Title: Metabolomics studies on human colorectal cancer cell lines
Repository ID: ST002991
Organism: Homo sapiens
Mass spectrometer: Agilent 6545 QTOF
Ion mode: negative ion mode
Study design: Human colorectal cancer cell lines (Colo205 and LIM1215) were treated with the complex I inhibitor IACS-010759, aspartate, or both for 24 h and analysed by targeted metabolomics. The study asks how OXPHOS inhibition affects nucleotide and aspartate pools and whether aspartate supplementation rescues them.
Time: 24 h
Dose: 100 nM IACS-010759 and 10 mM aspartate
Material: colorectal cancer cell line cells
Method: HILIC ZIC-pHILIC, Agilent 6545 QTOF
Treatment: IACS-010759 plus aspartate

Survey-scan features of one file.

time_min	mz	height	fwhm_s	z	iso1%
3.64	522.282	4.0e3	36	-	-
3.64	60.994	3.9e3	49	-	-
3.64	732.553	3.5e3	28	-	-
3.64	632.618	2.7e3	12	-	-
3.64	508.498	2.2e3	7	-	-
3.64	645.598	2.0e3	5	-	-
3.65	220.146	6.9e3	27	-	-
3.65	735.525	6.9e3	56	-	-
3.65	624.152	5.9e3	49	-	-
3.65	255.123	3.4e3	62	-	-
3.65	859.640	2.8e3	5	-	-
3.65	353.202	2.1e3	7	-	-
3.66	807.568	1.0e4	5	-	-
3.66	271.138	6.5e3	30	-	-
3.66	353.047	4.3e3	24	-	-
3.66	236.123	4.1e3	24	-	-
3.66	387.237	3.3e3	11	-	-
3.66	901.585	2.8e3	7	-	-
3.66	313.199	2.7e3	16	-	-
3.66	601.512	2.5e3	37	-	-
3.67	297.171	4.3e3	34	-	-
3.67	220.164	3.2e3	17	-	-
3.67	90.021	2.4e3	8	-	-
3.68	807.587	9.2e3	13	-	-
3.68	877.624	5.1e3	24	-	-
3.68	860.632	4.6e3	12	-	-
3.68	269.157	3.6e3	9	-	-
3.68	712.519	3.4e3	24	-	-
3.68	388.154	3.0e3	40	-	-
3.68	230.121	2.8e3	14	-	-
3.68	373.221	2.7e3	18	-	-
3.69	617.471	4.0e3	60	-	-
3.69	671.495	2.3e3	10	-	-
3.70	329.268	2.6e3	10	-	-
3.70	193.099	2.6e3	18	-	-
3.70	418.098	2.6e3	9	-	-
3.70	120.053	2.4e3	3	-	-
3.70	437.266	2.3e3	8	-	-
3.70	664.651	2.1e3	5	-	-
3.71	599.317	3.3e3	40	-	-
3.71	859.649	2.4e3	11	-	-
3.73	180.989	8.0e3	89	-	-
3.73	269.138	7.8e3	36	-	-
3.73	269.160	3.5e3	29	-	-
3.73	851.554	2.5e3	9	-	-
3.74	267.179	3.9e3	51	-	-
3.74	560.899	3.1e3	11	-	-
3.74	61.021	2.4e3	7	-	-
3.75	865.498	7.8e3	16	-	-
3.75	489.300	2.9e3	19	-	-
3.75	78.960	2.6e3	14	-	-
3.75	370.331	2.4e3	37	-	-
3.75	271.226	2.0e3	3	-	-
3.76	772.525	8.5e3	26	-	-
3.76	772.568	6.8e3	14	-	-
3.76	877.616	4.1e3	5	-	-
3.76	855.529	2.3e3	5	-	-
3.77	329.190	7.2e3	32	1	29
3.77	862.649	4.6e3	8	-	-
3.77	337.199	2.8e3	53	-	-
3.77	889.669	2.4e3	8	-	-
3.78	120.053	3.1e3	11	-	-
3.78	739.517	2.8e3	13	-	-
3.79	253.144	3.9e3	45	-	-
3.79	944.939	2.7e3	239	-	-
3.79	217.144	2.4e3	7	-	-
3.79	594.986	2.4e3	14	-	-
3.79	342.244	2.2e3	9	-	-
3.80	291.159	3.5e3	66	-	-
3.80	157.138	3.3e3	22	-	-
3.80	851.593	3.0e3	3	-	-
3.80	421.251	2.6e3	15	-	-
3.80	352.075	2.0e3	7	-	-
3.82	524.296	4.2e3	51	-	-
3.82	474.308	4.2e3	15	-	-
3.82	563.577	3.3e3	11	-	-
3.82	331.000	2.5e3	60	-	-
3.82	89.025	2.2e3	16	-	-
3.83	417.094	1.0e4	9	-	-
3.83	209.112	3.3e3	35	-	-
3.83	359.205	2.9e3	37	-	-
3.83	709.607	2.7e3	61	-	-
3.83	340.201	2.3e3	13	-	-
3.84	209.095	7.2e3	16	-	-
3.84	157.123	6.3e3	17	-	-
3.84	860.593	4.9e3	24	-	-
3.84	181.005	4.0e3	90	-	-
3.84	395.241	2.3e3	5	-	-
3.85	597.302	3.4e3	44	-	-
3.86	807.569	7.4e3	6	-	-
3.86	315.171	3.7e3	5	-	-
3.86	301.213	2.3e3	5	-	-
3.86	851.551	2.2e3	20	-	-
3.87	380.976	4.1e3	105	-	-
3.87	265.173	3.1e3	19	-	-
3.88	331.176	3.1e3	9	-	-
3.88	327.180	3.0e3	70	-	-
3.88	481.315	2.4e3	4	-	-
3.88	223.188	2.4e3	22	-	-
3.89	473.305	9.5e3	12	-	-
3.89	281.002	3.9e3	47	-	-
3.89	241.163	2.0e3	6	-	-
3.91	861.658	3.2e3	30	-	-
3.91	272.186	2.8e3	29	-	-
3.91	625.152	2.6e3	29	-	-
3.91	284.286	2.5e3	16	-	-
3.91	283.152	2.1e3	13	-	-
3.91	111.000	2.0e3	8	-	-
3.92	231.004	5.1e3	128	-	-
3.92	312.173	3.7e3	32	-	-
3.92	418.098	3.2e3	16	-	-
3.92	345.214	3.0e3	28	-	-
3.93	325.204	7.9e3	14	-	-
3.93	315.174	4.8e3	41	-	-
3.93	245.139	3.2e3	38	-	-
3.93	421.232	2.9e3	15	-	-
3.93	202.090	2.8e3	20	-	-
3.93	745.495	2.2e3	6	-	-
3.94	311.187	8.6e3	5	-	-
3.94	313.165	7.6e3	39	-	-
3.94	807.544	6.6e3	4	-	-
3.94	807.588	6.1e3	4	-	-
3.94	313.189	4.0e3	38	-	-
3.94	328.233	3.0e3	14	-	-
3.94	279.179	2.8e3	14	-	-
3.94	492.343	2.7e3	39	-	-
3.94	373.220	2.4e3	4	-	-
3.94	584.380	2.3e3	5	-	-
3.95	380.998	2.2e3	9	-	-
3.96	718.526	2.7e3	11	-	-
3.97	345.190	5.1e3	34	-	-
3.97	173.118	4.1e3	27	-	-
3.97	862.650	3.6e3	24	-	-
3.97	301.215	2.8e3	18	-	-
3.97	118.016	2.5e3	55	-	-
3.97	554.308	2.4e3	8	-	-
3.97	645.448	2.3e3	11	-	-
3.98	500.277	5.0e3	39	-	-
3.98	857.546	4.1e3	8	-	-
4.01	584.355	4.6e3	46	1	46
4.01	772.572	3.8e3	30	-	-
4.01	860.630	2.8e3	11	-	-
4.01	314.166	2.0e3	41	-	-
4.02	834.614	6.3e3	28	-	-
4.02	739.504	2.0e3	6	-	-
4.03	582.365	4.7e3	7	-	-
4.03	394.996	3.9e3	25	-	-
4.03	240.159	2.4e3	20	-	-
4.03	562.898	2.3e3	11	-	-
4.04	582.339	9.5e3	40	-	-
4.04	537.531	5.8e3	6	-	-
4.04	66.020	3.0e3	49	-	-
4.04	562.525	2.7e3	7	-	-
4.04	498.260	2.6e3	24	-	-
4.04	597.308	2.5e3	5	-	-
4.05	480.309	9.5e3	44	-	-
4.05	807.575	6.3e3	32	-	-
4.05	435.250	2.8e3	41	-	-
4.05	437.275	2.2e3	32	-	-
4.06	301.160	3.8e3	19	-	-
4.07	478.292	1.0e4	41	-	-
4.07	235.007	2.4e3	36	-	-
4.07	111.003	2.2e3	5	-	-
4.07	89.025	2.1e3	21	-	-
4.09	850.549	2.8e3	8	-	-
4.09	771.565	2.2e3	9	-	-
4.10	557.327	3.7e3	39	-	-
4.10	337.164	3.2e3	18	-	-
4.10	479.320	2.0e3	10	-	-
4.11	258.170	4.5e3	29	-	-
4.11	479.296	3.7e3	41	-	-
4.11	554.309	3.5e3	27	-	-
4.11	295.002	2.7e3	12	-	-
4.12	560.898	4.7e3	23	-	-
4.12	794.948	4.1e3	111	-	-
4.12	554.334	2.0e3	5	-	-
4.13	771.572	2.5e3	5	-	-
4.14	325.204	6.3e3	16	-	-
4.14	694.956	4.5e3	120	-	-
4.14	500.301	2.9e3	10	-	-
4.14	741.534	2.3e3	15	-	-
4.15	247.453	3.5e3	5	-	-
4.17	715.507	2.7e3	8	-	-
4.17	113.061	2.6e3	43	-	-
4.17	698.505	2.6e3	19	-	-
4.17	770.599	2.3e3	5	-	-
4.17	78.960	2.1e3	21	-	-
4.18	620.622	2.0e3	6	-	-
4.19	556.325	9.8e3	38	-	-
4.19	239.159	5.0e3	22	-	-
4.19	464.312	4.3e3	43	-	-
4.19	481.312	3.0e3	32	-	-
4.19	211.116	2.8e3	7	-	-
4.19	138.020	2.5e3	164	-	-
4.19	562.899	2.4e3	15	-	-
4.19	250.981	2.2e3	4	-	-
4.19	603.987	2.1e3	15	-	-
4.20	583.342	3.3e3	28	-	-
4.21	269.161	3.3e3	9	-	-
4.21	409.234	2.6e3	30	-	-
4.21	584.382	2.5e3	6	-	-
4.21	480.969	2.4e3	50	-	-
4.22	994.935	2.0e3	94	-	-
4.23	582.367	4.0e3	15	-	-
4.23	844.945	3.8e3	137	-	-
4.23	450.260	2.4e3	32	-	-
4.23	238.145	2.2e3	8	-	-
4.23	217.144	2.1e3	10	-	-
4.24	594.962	5.5e3	164	-	-
4.24	832.595	4.4e3	9	-	-
4.24	331.176	4.2e3	37	-	-
4.24	452.277	3.4e3	37	-	-
4.24	347.170	3.0e3	27	-	-
4.24	554.332	2.2e3	9	-	-
4.26	478.317	6.0e3	38	-	-
4.26	436.282	5.6e3	38	-	-
4.26	330.979	5.2e3	110	-	-
4.26	87.009	2.8e3	27	-	-
4.26	111.001	2.7e3	11	-	-
4.26	462.296	2.4e3	36	-	-
4.27	201.113	2.8e3	32	-	-
4.27	421.230	2.7e3	22	-	-
4.27	361.186	2.6e3	22	-	-
4.28	225.148	2.7e3	57	-	-
4.28	599.525	2.3e3	6	-	-
4.28	361.191	2.3e3	5	-	-
4.28	881.515	2.2e3	8	-	-
4.28	307.164	2.0e3	22	-	-
4.29	236.173	4.4e3	16	-	-
4.29	199.097	4.0e3	36	-	-
4.29	213.113	2.9e3	27	-	-
4.29	240.161	2.8e3	28	-	-
4.29	877.631	2.3e3	59	-	-
4.29	279.179	2.1e3	15	-	-
4.30	301.158	3.7e3	11	-	-
4.30	312.177	2.5e3	9	-	-
4.30	262.145	2.4e3	23	-	-
4.30	111.005	2.2e3	4	-	-
4.31	228.178	8.6e3	18	1	27
4.31	311.187	6.7e3	4	-	-
4.31	301.122	6.5e3	18	-	-
4.31	344.999	3.2e3	210	-	-
4.32	66.010	5.5e3	51	-	-
4.32	240.100	4.4e3	17	-	-
4.32	281.003	4.1e3	18	-	-
4.32	343.170	3.5e3	19	-	-
4.32	380.998	2.3e3	13	-	-
4.33	223.170	5.8e3	71	-	-
4.33	225.089	5.2e3	21	-	-
4.33	99.045	2.7e3	51	-	-
4.33	199.114	2.5e3	14	-	-
4.36	342.185	4.9e3	14	-	-
4.36	714.503	4.4e3	20	-	-
4.36	444.996	4.0e3	8	-	-
4.36	255.158	3.7e3	17	-	-
4.36	223.188	3.1e3	35	-	-
4.37	342.163	1.0e4	16	-	-
4.37	317.161	6.6e3	16	-	-
4.37	244.153	4.8e3	14	-	-
4.37	394.998	4.0e3	31	-	-
4.37	287.149	4.0e3	18	-	-
4.37	225.110	3.4e3	21	-	-
4.37	213.112	3.1e3	15	-	-
4.37	389.077	3.0e3	58	-	-
4.37	416.088	2.9e3	57	-	-
4.38	544.966	7.2e3	159	-	-
4.38	840.545	3.7e3	10	-	-
4.38	873.595	2.4e3	5	-	-
4.39	239.158	5.9e3	42	-	-
4.39	245.918	2.1e3	108	-	-
4.39	862.654	2.0e3	57	-	-
4.40	835.572	5.3e3	20	-	-
4.40	171.103	3.6e3	20	-	-
4.40	94.005	2.4e3	16	-	-
4.40	271.151	2.4e3	9	-	-
4.42	325.204	4.6e3	17	-	-
4.42	430.972	3.1e3	60	-	-
4.42	175.097	3.0e3	17	-	-
4.42	227.092	2.8e3	33	-	-
4.42	603.989	2.5e3	4	-	-
4.42	435.084	2.4e3	43	-	-
4.42	740.551	2.1e3	7	-	-
4.44	189.113	5.9e3	10	-	-
4.44	744.952	4.1e3	112	-	-
4.44	199.061	2.4e3	22	-	-
4.45	241.107	2.7e3	18	-	-
4.46	807.989	2.9e3	1022	-	-
4.46	329.116	2.1e3	45	-	-
4.46	295.002	2.0e3	40	-	-
4.47	214.163	8.7e3	9	-	-
4.47	129.070	6.4e3	7	-	-
4.47	155.071	4.9e3	11	-	-
4.47	840.540	3.1e3	21	-	-
4.47	115.076	2.3e3	5	-	-
4.47	155.086	2.3e3	18	-	-
4.48	303.165	8.1e3	8	-	-
4.48	197.155	7.5e3	5	-	-
4.48	301.162	3.8e3	7	-	-
4.48	197.172	3.4e3	7	-	-
4.48	526.348	3.3e3	7	-	-
4.48	189.130	2.9e3	22	-	-
4.48	257.173	2.8e3	8	-	-
4.48	245.102	2.6e3	19	-	-
4.48	187.098	2.4e3	21	-	-
4.48	840.570	2.2e3	9	-	-
4.48	183.102	2.1e3	16	-	-
4.49	289.151	6.3e3	7	-	-
4.49	257.138	5.4e3	32	-	-
4.49	337.156	4.5e3	6	-	-
4.49	213.076	3.4e3	19	-	-
4.49	259.118	3.1e3	13	-	-
4.49	333.154	3.0e3	5	-	-
4.49	230.139	2.8e3	5	-	-
4.49	345.155	2.7e3	10	-	-
4.49	205.108	2.7e3	16	-	-
4.49	201.076	2.7e3	37	-	-
4.49	285.133	2.6e3	37	-	-
4.49	229.107	2.5e3	21	-	-
4.49	203.092	2.5e3	14	-	-
4.49	199.007	2.4e3	3	-	-
4.49	215.148	2.4e3	15	-	-
4.49	197.082	2.3e3	29	-	-
4.49	257.103	2.1e3	20	-	-
4.50	694.343	6.4e3	5	1	46
4.50	273.132	4.6e3	13	-	-
4.50	293.124	3.7e3	3	-	-
4.50	512.334	3.3e3	3	-	-
4.50	243.123	3.2e3	22	-	-
4.50	215.092	3.2e3	16	-	-
4.50	217.108	2.9e3	28	-	-
4.50	231.123	2.4e3	4	-	-
4.50	348.180	2.3e3	3	-	-
4.50	329.158	2.3e3	22	-	-
4.51	211.097	9.7e3	11	1	16
4.51	211.115	4.9e3	11	-	-
4.51	239.092	3.7e3	64	-	-
4.51	200.129	3.5e3	4	-	-
4.51	359.170	3.1e3	26	-	-
4.51	227.147	2.9e3	10	-	-
4.51	187.061	2.8e3	64	-	-
4.51	196.045	2.1e3	9	-	-
4.53	247.452	3.3e3	7	-	-
4.53	562.900	2.8e3	6	-	-
4.55	250.979	2.1e3	13	-	-
4.58	847.642	4.1e3	5	-	-
4.60	417.096	1.0e4	6	-	-
4.64	169.096	2.3e3	9	-	-
4.66	807.571	2.8e3	16	-	-
4.66	743.574	2.7e3	4	-	-
4.66	135.985	2.2e3	103	-	-
4.66	265.146	2.1e3	9	-	-
4.69	847.634	3.9e3	4	-	-
4.69	842.585	3.0e3	8	-	-
4.69	904.552	2.0e3	60	-	-
4.71	594.990	2.1e3	5	-	-
4.72	214.163	2.6e3	11	-	-
4.73	103.999	2.0e3	14	-	-
4.74	849.639	3.8e3	5	-	-
4.76	247.454	3.4e3	5	-	-
4.76	196.045	2.7e3	16	-	-
4.76	785.540	2.6e3	72	-	-
4.77	239.160	3.7e3	9	-	-
4.77	495.209	2.2e3	22	-	-
4.77	108.020	2.1e3	30	-	-
4.80	394.998	3.3e3	14	-	-
4.81	122.898	5.9e3	85	-	-
4.81	835.570	2.9e3	7	-	-
4.81	845.595	2.1e3	24	-	-
4.82	122.912	3.1e3	89	-	-
4.82	190.071	2.1e3	20	-	-
4.83	244.118	2.1e3	8	-	-
4.83	188.052	2.0e3	27	-	-
4.84	834.586	2.7e3	12	-	-
4.84	200.129	2.1e3	24	-	-
4.85	149.995	2.0e3	18	-	-
4.86	560.901	7.0e3	10	-	-
4.86	250.978	2.2e3	18	-	-
4.89	341.184	2.4e3	28	-	-
4.89	117.910	2.0e3	55	-	-
4.90	847.637	4.2e3	28	-	-
4.90	199.097	2.5e3	24	-	-
4.91	120.053	5.5e3	65	-	-
4.91	389.078	2.3e3	39	-	-
4.92	227.129	6.5e3	26	-	-
4.92	227.147	3.2e3	20	-	-
4.92	840.546	2.0e3	20	-	-
4.93	714.504	2.4e3	43	-	-
4.95	213.076	2.4e3	51	-	-
4.97	701.533	2.8e3	29	-	-
4.98	297.190	5.1e3	7	-	-
4.98	244.154	2.1e3	7	-	-
4.99	835.574	2.5e3	18	-	-
5.00	111.001	2.4e3	64	-	-
5.00	834.619	2.3e3	28	-	-
5.00	843.566	2.0e3	5	-	-
5.01	250.981	2.4e3	7	-	-
5.01	870.615	2.3e3	8	-	-
5.02	560.899	6.8e3	5	-	-
5.03	834.577	2.6e3	4	-	-
5.03	435.106	2.1e3	25	-	-
